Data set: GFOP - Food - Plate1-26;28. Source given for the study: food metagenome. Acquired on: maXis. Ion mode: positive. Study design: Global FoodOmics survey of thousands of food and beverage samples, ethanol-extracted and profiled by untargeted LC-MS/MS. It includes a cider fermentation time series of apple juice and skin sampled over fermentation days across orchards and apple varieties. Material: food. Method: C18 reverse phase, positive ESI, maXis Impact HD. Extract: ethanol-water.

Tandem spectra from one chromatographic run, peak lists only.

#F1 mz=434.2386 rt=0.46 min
Peak | mz | I (%)
1 | 229.031 | 100
2 | 272.185 | 21
3 | 434.239 | 11
4 | 230.034 | 6

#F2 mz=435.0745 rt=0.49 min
Peak | mz | I (%)
1 | 229.031 | 100
2 | 272.186 | 23
3 | 231.085 | 7
4 | 230.035 | 7

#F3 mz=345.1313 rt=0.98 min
Peak | mz | I (%)
1 | 345.130 | 100
2 | 327.121 | 60
3 | 284.115 | 56
4 | 302.123 | 44
5 | 259.117 | 39
6 | 132.044 | 25
7 | 151.061 | 12
8 | 134.060 | 12
9 | 136.075 | 11
10 | 328.123 | 11
11 | 257.101 | 11
12 | 150.055 | 11
13 | 194.068 | 10
14 | 232.109 | 9
15 | 285.115 | 8
16 | 242.090 | 8
17 | 133.049 | 8
18 | 303.124 | 7
19 | 201.124 | 7
20 | 260.120 | 6
21 | 277.124 | 6
22 | 231.080 | 5
23 | 126.065 | 5
24 | 105.057 | 4
25 | 220.170 | 4
26 | 183.111 | 4
27 | 238.184 | 3
28 | 111.057 | 3
29 | 176.072 | 3
30 | 230.096 | 3

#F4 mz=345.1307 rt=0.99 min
Peak | mz | I (%)
1 | 345.129 | 100
2 | 327.120 | 71
3 | 284.113 | 58
4 | 302.127 | 53
5 | 259.120 | 43
6 | 132.043 | 31
7 | 136.074 | 15
8 | 151.061 | 14
9 | 150.053 | 14
10 | 242.091 | 14
11 | 257.101 | 12
12 | 134.057 | 12
13 | 194.068 | 10
14 | 285.118 | 10
15 | 277.129 | 9
16 | 195.076 | 8
17 | 328.123 | 8
18 | 232.109 | 8
19 | 303.132 | 8
20 | 111.057 | 6
21 | 183.107 | 4
22 | 231.073 | 4

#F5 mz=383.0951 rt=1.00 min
Peak | mz | I (%)
1 | 238.180 | 100
2 | 220.169 | 75
3 | 256.190 | 60
4 | 207.028 | 49
5 | 383.092 | 44
6 | 203.051 | 36
7 | 237.194 | 29
8 | 366.234 | 24
9 | 367.228 | 23
10 | 188.072 | 22
11 | 130.049 | 21
12 | 205.068 | 21
13 | 147.073 | 18
14 | 239.187 | 18
15 | 257.194 | 14
16 | 221.037 | 13
17 | 339.229 | 10
18 | 255.208 | 9
19 | 323.231 | 9
20 | 185.040 | 9
21 | 221.171 | 9

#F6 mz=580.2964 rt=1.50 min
Peak | mz | I (%)
1 | 256.190 | 100
2 | 580.292 | 31
3 | 257.192 | 18
4 | 418.241 | 4

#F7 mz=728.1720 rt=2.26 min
Peak | mz | I (%)
1 | 377.084 | 100
2 | 163.039 | 35
3 | 378.088 | 12
4 | 355.102 | 8

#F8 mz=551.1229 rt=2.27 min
Peak | mz | I (%)
1 | 163.038 | 100
2 | 429.067 | 21
3 | 411.061 | 11
4 | 164.045 | 11
5 | 145.028 | 9
6 | 405.074 | 9
7 | 135.043 | 8
8 | 255.017 | 7
9 | 273.030 | 6
10 | 374.077 | 6
11 | 412.060 | 5
12 | 399.070 | 5

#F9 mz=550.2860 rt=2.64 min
Peak | mz | I (%)
1 | 256.191 | 100
2 | 550.287 | 26
3 | 257.194 | 18
4 | 373.084 | 6
5 | 258.204 | 4

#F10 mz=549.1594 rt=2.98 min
Peak | mz | I (%)
1 | 387.105 | 100
2 | 549.160 | 22
3 | 388.109 | 20
4 | 256.189 | 5

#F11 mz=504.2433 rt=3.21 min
Peak | mz | I (%)
1 | 256.190 | 100
2 | 504.243 | 19
3 | 257.193 | 18
4 | 238.180 | 9
5 | 460.255 | 5

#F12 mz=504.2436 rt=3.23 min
Peak | mz | I (%)
1 | 256.190 | 100
2 | 257.194 | 21
3 | 504.243 | 16
4 | 238.182 | 8
5 | 460.257 | 5

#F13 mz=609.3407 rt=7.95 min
Peak | mz | I (%)
1 | 609.340 | 100
2 | 467.372 | 25
3 | 607.323 | 10
4 | 468.379 | 9
5 | 109.101 | 5

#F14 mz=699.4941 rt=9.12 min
Peak | mz | I (%)
1 | 573.485 | 100
2 | 575.502 | 56
3 | 148.998 | 45
4 | 574.492 | 39
5 | 599.502 | 38
6 | 697.474 | 30
7 | 576.509 | 26
8 | 183.040 | 17
9 | 571.470 | 17
10 | 549.488 | 13
11 | 263.239 | 13
12 | 600.500 | 12
13 | 261.218 | 12
14 | 337.272 | 11
15 | 598.487 | 9
16 | 239.235 | 9
17 | 313.273 | 8
18 | 123.117 | 8
19 | 121.103 | 8
20 | 335.260 | 7
21 | 577.511 | 7
22 | 93.071 | 7
23 | 81.068 | 7
24 | 572.488 | 7
25 | 155.010 | 6
26 | 109.100 | 6
27 | 165.162 | 6
28 | 245.225 | 5
29 | 137.133 | 5
30 | 550.488 | 5
31 | 107.085 | 5
32 | 97.098 | 5
33 | 85.101 | 5
34 | 573.390 | 5
35 | 147.116 | 5
36 | 339.281 | 4

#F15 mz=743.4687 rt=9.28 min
Peak | mz | I (%)
1 | 306.278 | 100
2 | 571.471 | 53
3 | 599.502 | 26
4 | 337.275 | 25
5 | 741.441 | 22
6 | 743.459 | 20
7 | 307.280 | 19
8 | 572.477 | 19
9 | 148.997 | 15
10 | 600.504 | 13
11 | 621.489 | 11
12 | 338.279 | 8
13 | 573.481 | 8
14 | 622.488 | 7
15 | 461.209 | 5
16 | 617.473 | 5
17 | 308.286 | 5
18 | 121.101 | 4

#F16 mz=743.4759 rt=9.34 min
Peak | mz | I (%)
1 | 306.277 | 100
2 | 571.473 | 98
3 | 741.443 | 57
4 | 599.504 | 47
5 | 148.997 | 43
6 | 572.475 | 40
7 | 621.485 | 29
8 | 337.274 | 26
9 | 307.282 | 24
10 | 461.201 | 15
11 | 600.512 | 15
12 | 311.257 | 14
13 | 573.481 | 12
14 | 617.455 | 10
15 | 603.533 | 9
16 | 595.469 | 9
17 | 467.251 | 7
18 | 135.114 | 7
19 | 149.129 | 6
20 | 161.133 | 6
21 | 263.230 | 6
22 | 335.250 | 6
23 | 618.461 | 6
24 | 308.289 | 5
25 | 487.221 | 5
26 | 123.113 | 5
27 | 155.011 | 5
28 | 572.584 | 5
29 | 601.484 | 5
30 | 124.936 | 5
31 | 599.435 | 4

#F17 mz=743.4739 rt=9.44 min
Peak | mz | I (%)
1 | 148.998 | 100
2 | 741.446 | 74
3 | 571.474 | 67
4 | 306.281 | 64
5 | 619.467 | 52
6 | 597.486 | 52
7 | 599.507 | 50
8 | 572.476 | 43
9 | 743.466 | 42
10 | 621.483 | 37
11 | 461.204 | 26
12 | 598.490 | 21
13 | 337.275 | 17
14 | 600.505 | 17
15 | 620.467 | 13
16 | 311.257 | 13
17 | 573.474 | 11
18 | 307.281 | 11
19 | 263.237 | 10
20 | 603.536 | 10
21 | 465.233 | 10
22 | 617.459 | 8
23 | 335.258 | 8
24 | 308.288 | 7
25 | 462.217 | 7
26 | 135.118 | 7
27 | 467.245 | 7
28 | 622.494 | 7
29 | 97.101 | 7
30 | 615.487 | 6
31 | 167.006 | 6
32 | 575.493 | 6
33 | 95.083 | 6
34 | 574.473 | 5
35 | 175.151 | 5
36 | 741.364 | 5

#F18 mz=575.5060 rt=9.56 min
Peak | mz | I (%)
1 | 575.503 | 100
2 | 573.482 | 20
3 | 95.086 | 15
4 | 121.103 | 10
5 | 263.231 | 10
6 | 109.103 | 10
7 | 135.117 | 9
8 | 83.084 | 8
9 | 239.235 | 7
10 | 240.242 | 6
11 | 147.118 | 6
12 | 122.102 | 5

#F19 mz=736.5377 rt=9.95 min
Peak | mz | I (%)
1 | 597.491 | 100
2 | 736.535 | 78
3 | 598.488 | 26
4 | 549.489 | 16
5 | 183.040 | 7
6 | 550.493 | 6
7 | 155.010 | 5
8 | 733.559 | 5
9 | 335.255 | 5

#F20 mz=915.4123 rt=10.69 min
Peak | mz | I (%)
1 | 747.493 | 100
2 | 748.497 | 44
3 | 148.996 | 39
4 | 621.488 | 38
5 | 622.489 | 18
6 | 749.503 | 13
7 | 599.502 | 11
8 | 600.504 | 4
9 | 769.472 | 4
10 | 467.248 | 4

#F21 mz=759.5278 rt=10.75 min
Peak | mz | I (%)
1 | 573.487 | 100
2 | 574.493 | 36
3 | 575.499 | 16
4 | 576.504 | 8
5 | 183.040 | 7
6 | 184.072 | 5
7 | 239.236 | 4

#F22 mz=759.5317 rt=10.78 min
Peak | mz | I (%)
1 | 573.488 | 100
2 | 574.491 | 40
3 | 575.497 | 16
4 | 184.072 | 6
5 | 239.236 | 5
6 | 313.273 | 5
7 | 576.506 | 5
8 | 599.504 | 4
9 | 183.043 | 4

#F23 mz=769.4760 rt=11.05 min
Peak | mz | I (%)
1 | 769.476 | 100
2 | 599.504 | 39
3 | 600.506 | 16
4 | 325.211 | 11
5 | 489.236 | 10
6 | 467.255 | 8
7 | 337.274 | 7
8 | 767.463 | 5
9 | 183.041 | 4
10 | 170.979 | 3
11 | 601.510 | 3
12 | 195.004 | 3
13 | 490.240 | 3
14 | 263.234 | 3
15 | 326.214 | 3
16 | 338.280 | 2
17 | 468.259 | 2

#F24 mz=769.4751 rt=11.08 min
Peak | mz | I (%)
1 | 769.476 | 100
2 | 599.504 | 41
3 | 600.506 | 16
4 | 325.211 | 12
5 | 489.234 | 11
6 | 467.255 | 8
7 | 337.275 | 7
8 | 170.979 | 4
9 | 601.507 | 4
10 | 468.253 | 3
11 | 490.237 | 3
12 | 263.236 | 3
13 | 183.041 | 2
14 | 195.002 | 2
15 | 767.469 | 2
16 | 326.220 | 2
17 | 338.277 | 2

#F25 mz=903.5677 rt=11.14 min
Peak | mz | I (%)
1 | 903.565 | 100
2 | 625.263 | 77
3 | 626.269 | 36
4 | 769.476 | 32
5 | 901.595 | 32
6 | 565.242 | 22
7 | 538.259 | 20
8 | 885.549 | 18
9 | 886.570 | 13
10 | 537.250 | 13
11 | 607.254 | 13
12 | 566.257 | 12
13 | 627.274 | 9
14 | 770.469 | 8
15 | 581.279 | 8
16 | 503.244 | 8
17 | 608.257 | 6
18 | 539.261 | 6
19 | 606.254 | 5
20 | 624.251 | 5
21 | 521.254 | 4
22 | 582.272 | 4

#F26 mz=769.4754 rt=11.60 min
Peak | mz | I (%)
1 | 769.476 | 100
2 | 325.212 | 10
3 | 489.237 | 10
4 | 467.252 | 7
5 | 599.504 | 6
6 | 170.979 | 4
7 | 600.505 | 2
8 | 490.240 | 2
9 | 767.458 | 2
10 | 468.253 | 2
11 | 326.211 | 1
12 | 195.003 | 1
13 | 211.010 | 1
14 | 433.211 | 1
15 | 507.245 | 1
16 | 461.199 | 1
17 | 337.262 | 1
18 | 263.239 | 1
19 | 491.241 | 1

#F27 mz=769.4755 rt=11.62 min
Peak | mz | I (%)
1 | 769.477 | 100
2 | 489.235 | 11
3 | 325.210 | 10
4 | 467.251 | 7
5 | 599.504 | 4
6 | 170.979 | 4
7 | 490.240 | 3
8 | 767.465 | 3
9 | 468.256 | 2
10 | 326.215 | 2
11 | 600.508 | 1
12 | 433.213 | 1
13 | 211.007 | 1
14 | 741.450 | 1
15 | 337.270 | 1
16 | 491.241 | 1

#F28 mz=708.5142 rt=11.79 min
Peak | mz | I (%)
1 | 551.329 | 100
2 | 607.390 | 92
3 | 663.455 | 78
4 | 495.265 | 66
5 | 664.455 | 41
6 | 608.394 | 38
7 | 552.333 | 33
8 | 496.268 | 19
9 | 439.198 | 13
10 | 665.468 | 9
11 | 609.403 | 8
12 | 553.343 | 4

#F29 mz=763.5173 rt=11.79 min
Peak | mz | I (%)
1 | 101.071 | 100
2 | 467.255 | 38
3 | 325.209 | 35
4 | 489.235 | 33
5 | 575.506 | 25
6 | 170.981 | 16
7 | 164.009 | 13
8 | 573.495 | 10
9 | 576.509 | 10
10 | 761.448 | 8
11 | 621.487 | 8

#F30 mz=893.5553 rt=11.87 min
Peak | mz | I (%)
1 | 539.242 | 100
2 | 540.245 | 48
3 | 893.556 | 47
4 | 615.259 | 25
5 | 723.490 | 12
6 | 769.476 | 11
7 | 616.263 | 11
8 | 541.247 | 9
9 | 724.498 | 6
10 | 614.253 | 4
11 | 770.484 | 4
